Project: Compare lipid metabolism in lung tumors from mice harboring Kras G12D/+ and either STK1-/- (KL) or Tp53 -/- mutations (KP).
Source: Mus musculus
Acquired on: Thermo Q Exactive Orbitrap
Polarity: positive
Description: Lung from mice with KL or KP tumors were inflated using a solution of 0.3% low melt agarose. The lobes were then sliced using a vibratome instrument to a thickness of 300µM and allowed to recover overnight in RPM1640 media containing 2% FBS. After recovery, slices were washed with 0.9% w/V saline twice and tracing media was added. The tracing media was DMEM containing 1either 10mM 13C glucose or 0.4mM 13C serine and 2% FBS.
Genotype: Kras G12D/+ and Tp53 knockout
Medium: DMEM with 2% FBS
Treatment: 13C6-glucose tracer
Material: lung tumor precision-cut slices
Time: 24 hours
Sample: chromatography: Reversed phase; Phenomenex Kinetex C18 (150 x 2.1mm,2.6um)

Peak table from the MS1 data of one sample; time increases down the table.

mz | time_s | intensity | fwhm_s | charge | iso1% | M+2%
315.149 | 90 | 7.8e5 | 7 | 1 | 8 | 6
395.156 | 91 | 7.6e5 | 21 | - | - | -
345.087 | 92 | 1.3e6 | 9 | 1 | 23 | -
376.731 | 97 | 1.1e6 | 11 | - | - | -
314.779 | 98 | 2.4e6 | 12 | - | - | -
316.776 | 98 | 1.7e6 | 10 | - | - | -
335.105 | 98 | 7.1e5 | 8 | 1 | 17 | -
430.696 | 98 | 3.8e6 | 10 | - | - | -
254.823 | 98 | 3.8e6 | 13 | - | - | -
374.734 | 98 | 2.7e6 | 12 | - | - | -
273.120 | 98 | 1.4e6 | 10 | - | - | -
338.050 | 98 | 1.3e6 | 29 | - | - | -
486.658 | 98 | 9.7e5 | 10 | - | - | -
260.815 | 98 | 6.7e5 | 11 | - | - | -
256.821 | 99 | 5.5e6 | 12 | - | - | -
432.693 | 99 | 3.7e6 | 10 | - | - | -
372.737 | 99 | 3.5e6 | 11 | - | - | -
258.817 | 99 | 2.9e6 | 12 | - | - | -
434.690 | 99 | 2.0e6 | 10 | - | - | -
370.740 | 99 | 1.7e6 | 10 | - | - | -
428.699 | 99 | 1.7e6 | 10 | - | - | -
604.572 | 99 | 1.1e6 | 9 | - | - | -
268.104 | 99 | 9.6e5 | 10 | - | - | -
548.610 | 99 | 2.1e6 | 9 | - | - | -
546.613 | 99 | 1.7e6 | 9 | - | - | -
312.782 | 99 | 1.6e6 | 11 | - | - | -
608.566 | 99 | 1.2e6 | 10 | - | - | -
552.604 | 99 | 8.0e5 | 9 | - | - | -
610.563 | 99 | 7.1e5 | 11 | - | - | -
664.527 | 99 | 6.7e5 | 9 | - | - | -
490.652 | 100 | 2.9e6 | 9 | - | - | -
488.655 | 100 | 2.7e6 | 9 | - | - | -
492.649 | 100 | 1.9e6 | 11 | - | - | -
550.607 | 100 | 1.6e6 | 10 | - | - | -
606.569 | 100 | 1.5e6 | 10 | - | - | -
454.740 | 100 | 1.1e6 | 14 | - | - | -
456.737 | 100 | 9.1e5 | 15 | - | - | -
494.646 | 100 | 6.9e5 | 11 | - | - | -
398.779 | 101 | 1.1e6 | 15 | - | - | -
666.524 | 101 | 6.7e5 | 9 | - | - | -
